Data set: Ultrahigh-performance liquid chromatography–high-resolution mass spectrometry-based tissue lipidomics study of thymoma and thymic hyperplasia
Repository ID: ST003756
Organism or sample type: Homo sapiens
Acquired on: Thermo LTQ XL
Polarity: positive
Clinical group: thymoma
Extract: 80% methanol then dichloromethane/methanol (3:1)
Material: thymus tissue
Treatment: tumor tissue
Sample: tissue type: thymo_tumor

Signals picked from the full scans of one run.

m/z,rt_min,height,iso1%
1006.816,16.33,2.1e4,55
797.661,16.33,2.0e4,39
980.800,16.33,1.9e4,76
804.826,16.36,3.7e4,45
849.692,16.36,2.5e4,57
759.769,16.38,1.3e5,48
886.904,16.38,2.3e4,54
858.874,16.39,3.8e4,52
1068.345,16.41,3.5e4,-
102.869,16.42,1.0e5,-
1069.346,16.42,3.9e4,73
917.695,16.42,3.5e4,53
196.790,16.42,2.2e4,-
224.195,16.42,1.6e4,33
273.493,16.42,1.4e4,-
897.807,16.44,3.3e4,49
871.790,16.44,2.0e4,-
102.980,16.44,1.8e4,-
642.652,16.44,1.6e4,50
901.721,16.45,5.7e4,54
875.707,16.45,3.9e4,58
755.693,16.45,2.3e4,22
105.200,16.47,1.5e4,-
891.682,16.47,1.5e4,62
974.814,16.48,5.7e4,71
837.816,16.48,5.7e4,54
972.797,16.48,1.5e4,-
754.690,16.50,4.1e4,-
884.888,16.50,1.8e4,71
804.778,16.52,2.0e4,40
196.794,16.52,1.5e4,-
504.511,16.52,1.4e4,-
882.873,16.52,1.4e4,67
834.753,16.55,1.4e5,43
886.784,16.55,1.3e5,52
912.799,16.56,8.0e4,52
324.216,16.56,4.5e4,-
105.424,16.56,2.4e4,-
118.086,16.58,1.2e5,-
976.830,16.58,1.2e5,61
799.800,16.58,4.6e4,60
105.648,16.58,2.9e4,-
885.846,16.58,1.9e4,65
927.737,16.58,1.9e4,45
102.533,16.60,8.5e4,-
102.645,16.60,5.1e4,-
825.692,16.63,1.7e4,56
1142.362,16.63,1.7e4,113
851.708,16.64,3.7e4,60
820.713,16.64,2.5e4,-
847.704,16.67,1.5e4,-
872.814,16.69,1.3e5,-
283.741,16.69,3.5e4,-
874.821,16.69,3.4e4,-
872.934,16.69,2.1e4,-
198.677,16.69,2.0e4,-
872.564,16.69,1.9e4,150
898.646,16.69,1.8e4,88
926.860,16.69,1.6e4,-
873.619,16.69,1.4e4,-
877.722,16.70,7.4e4,-
846.717,16.70,3.9e4,67
224.699,16.70,3.4e4,34
823.743,16.70,3.4e4,-
198.682,16.70,3.3e4,-
873.055,16.70,2.2e4,-
820.701,16.70,2.0e4,53
873.641,16.70,1.7e4,-
846.677,16.70,1.5e4,69
103.092,16.72,8.6e4,-
787.799,16.72,6.8e4,62
903.737,16.72,5.8e4,61
873.832,16.72,4.5e4,-
218.195,16.72,4.0e4,22
273.493,16.72,3.5e4,-
919.711,16.72,3.1e4,70
893.695,16.72,2.8e4,58
881.755,16.72,2.4e4,51
218.446,16.72,2.1e4,-
224.949,16.72,2.0e4,-
429.292,16.72,1.9e4,-
899.659,16.72,1.8e4,-
965.901,16.72,1.6e4,-
100.202,16.73,1.4e5,-
876.776,16.73,6.0e4,-
900.766,16.73,5.5e4,-
198.680,16.73,3.1e4,-
865.847,16.73,1.7e4,-
618.177,16.73,1.6e4,-
839.831,16.75,1.0e5,56
196.787,16.75,4.6e4,-
878.725,16.75,4.5e4,35
886.903,16.75,2.4e4,67
914.933,16.75,1.9e4,53
939.808,16.75,1.5e4,71
936.797,16.75,1.4e4,-
910.781,16.76,1.7e4,-
884.888,16.76,1.7e4,-
901.843,16.76,1.5e4,-
858.875,16.78,1.4e5,53
782.722,16.82,1.4e5,45
978.845,16.84,8.8e4,72
105.648,16.84,2.8e4,27
105.759,16.84,1.4e4,-
102.757,16.86,8.7e4,-
912.798,16.86,6.7e4,50
102.869,16.86,5.1e4,-
976.829,16.86,3.2e4,73
118.086,16.87,1.1e5,-
116.143,16.87,5.5e4,-
324.216,16.87,4.7e4,12
105.872,16.87,2.3e4,-
940.828,16.87,2.2e4,57
436.340,16.89,3.5e4,23
130.158,16.89,1.6e4,-
196.788,16.93,2.0e4,-
827.709,16.95,1.6e4,-
900.881,16.97,4.7e4,60
901.731,16.97,3.1e4,71
874.993,16.97,2.2e4,52
848.845,16.97,2.1e4,72
900.673,16.97,2.1e4,84
874.586,16.97,1.9e4,178
900.973,16.97,1.7e4,-
875.105,16.97,1.5e4,-
196.790,16.98,5.4e4,-
875.718,16.98,5.0e4,-
198.685,16.98,3.4e4,-
853.724,16.98,2.9e4,-
429.278,16.98,2.3e4,-
901.977,16.98,1.8e4,-
618.159,16.98,1.7e4,-
221.915,16.98,1.7e4,-
875.762,16.99,1.1e5,-
103.316,16.99,6.8e4,-
218.699,16.99,5.8e4,29
283.741,16.99,5.0e4,-
225.203,16.99,3.8e4,37
198.683,16.99,3.3e4,-
218.950,16.99,2.8e4,-
875.617,16.99,2.8e4,102
904.799,16.99,2.4e4,-
225.453,16.99,2.0e4,-
212.195,16.99,1.8e4,-
875.071,16.99,1.7e4,-
901.923,16.99,1.7e4,89
875.121,16.99,1.6e4,145
198.691,16.99,1.6e4,-
944.823,16.99,1.5e4,-
144.101,16.99,1.5e4,-
901.054,16.99,1.5e4,-
822.717,16.99,1.5e4,-
103.205,17.01,1.2e5,-
902.783,17.01,6.4e4,39
196.792,17.01,5.5e4,-
965.871,17.01,2.0e4,-
874.539,17.01,1.8e4,101
874.513,17.01,1.7e4,-
196.873,17.01,1.5e4,-
900.574,17.01,1.4e4,221
879.738,17.02,7.8e4,63
905.751,17.02,6.5e4,50
895.712,17.02,4.1e4,59
929.861,17.02,2.9e4,-
921.727,17.02,2.3e4,77
957.864,17.02,2.1e4,79
198.688,17.02,2.0e4,-
874.555,17.02,1.9e4,-
928.861,17.02,1.6e4,-
878.805,17.04,1.1e5,17
273.493,17.04,3.7e4,-
874.663,17.04,3.0e4,-
815.831,17.04,2.5e4,40
854.727,17.04,1.9e4,-
841.847,17.05,1.2e5,57
102.981,17.05,7.1e4,-
198.680,17.05,2.6e4,-
867.862,17.05,2.4e4,59
856.773,17.05,2.3e4,-
886.902,17.05,1.7e4,-
928.787,17.05,1.5e4,-
903.774,17.05,1.4e4,-
103.092,17.07,3.4e4,-
850.805,17.07,2.4e4,-
502.290,17.07,1.8e4,25
980.860,17.10,4.4e4,64
978.845,17.10,2.7e4,66
914.814,17.13,1.3e5,48
942.844,17.13,3.5e4,62
221.060,17.16,2.4e4,-
324.216,17.18,5.1e4,-
116.143,17.18,5.0e4,-
205.085,17.18,1.7e4,-
829.723,17.18,1.4e4,51
100.426,17.19,1.4e5,-
526.290,17.19,3.4e4,-
196.790,17.22,2.8e4,-
902.784,17.24,1.1e5,46
902.863,17.24,9.6e4,63
877.776,17.24,9.3e4,-
877.843,17.24,8.9e4,36
1152.925,17.24,2.5e4,58
905.801,17.24,1.6e4,-
100.761,17.24,1.4e4,-
103.205,17.25,8.4e4,-
907.767,17.25,5.1e4,55
103.316,17.25,4.4e4,-
906.856,17.25,3.3e4,-
877.721,17.25,3.1e4,-
877.884,17.25,2.8e4,52
877.902,17.25,2.3e4,-
897.726,17.25,2.3e4,77
198.682,17.25,2.2e4,-
923.743,17.25,2.1e4,62
219.454,17.25,1.8e4,-
198.679,17.25,1.6e4,-
905.789,17.25,1.6e4,-
859.771,17.25,1.4e4,-
103.429,17.27,1.2e5,-
103.540,17.27,6.4e4,-
219.203,17.27,3.4e4,26
903.750,17.27,2.6e4,51
225.707,17.27,2.5e4,32
877.681,17.27,2.3e4,-
198.685,17.27,2.2e4,-
876.564,17.27,1.6e4,85
212.699,17.27,1.4e4,-
956.861,17.28,1.0e5,71
196.793,17.28,4.5e4,-
283.741,17.28,3.6e4,-
876.710,17.28,2.9e4,-
876.913,17.28,2.5e4,59
225.957,17.28,1.6e4,-
871.715,17.28,1.5e4,-
876.601,17.28,1.4e4,246
881.753,17.30,7.4e4,62
858.789,17.30,4.2e4,64
902.759,17.30,4.1e4,62
902.910,17.30,3.0e4,-
855.740,17.30,3.0e4,59
869.878,17.30,2.4e4,66
902.719,17.30,1.9e4,63
750.541,17.31,7.3e4,48
528.306,17.31,6.5e4,33
884.803,17.31,2.3e4,41
832.773,17.33,3.0e4,42
174.160,17.36,1.3e5,-
132.101,17.36,1.3e5,-
886.820,17.36,1.5e4,49
118.086,17.37,1.3e5,-
834.789,17.37,1.8e4,61
838.785,17.39,1.2e5,47
860.805,17.39,2.8e4,62
478.291,17.39,2.2e4,-
982.877,17.39,1.5e4,84
916.830,17.41,1.3e5,53
944.860,17.41,3.2e4,66
504.306,17.44,4.9e4,18
726.541,17.44,1.6e4,39
857.754,17.46,1.6e4,77
530.322,17.50,9.8e4,16
956.860,17.52,8.3e4,64
103.429,17.52,6.3e4,-
103.764,17.52,5.1e4,-
103.540,17.52,4.1e4,16
100.762,17.54,1.0e5,-
103.653,17.54,9.1e4,-
925.757,17.54,1.8e4,54
984.892,17.54,1.6e4,84
909.784,17.55,4.7e4,56
100.873,17.55,2.6e4,-
1104.925,17.55,1.5e4,61
132.101,17.57,1.2e5,4
883.770,17.57,3.0e4,56
904.875,17.57,2.5e4,66
860.804,17.57,1.8e4,57
752.557,17.58,1.3e5,37
480.306,17.60,2.9e4,20
702.540,17.62,2.0e4,41
528.511,17.63,2.3e4,34
918.845,17.65,4.7e4,59
866.815,17.65,3.1e4,50
862.819,17.65,1.8e4,72
836.804,17.65,1.4e4,59
892.830,17.67,7.3e4,48
502.496,17.67,6.1e4,19
920.861,17.67,2.9e4,62
946.876,17.67,2.3e4,58
132.101,17.70,1.1e5,-
100.986,17.70,1.9e4,-
103.111,17.72,1.4e5,-
960.893,17.77,1.2e5,59
958.877,17.77,6.8e4,60
103.653,17.77,1.7e4,-
986.907,17.79,2.4e4,64
132.101,17.80,1.1e5,-
100.762,17.80,3.6e4,-
100.874,17.80,2.2e4,-
103.877,17.80,1.8e4,-
266.284,17.84,2.5e4,10
530.528,17.86,1.2e5,24
240.268,17.86,6.8e4,11
521.538,17.86,3.9e4,25
116.143,17.87,7.1e4,-
935.923,17.87,4.1e4,54
118.086,17.89,1.2e5,-
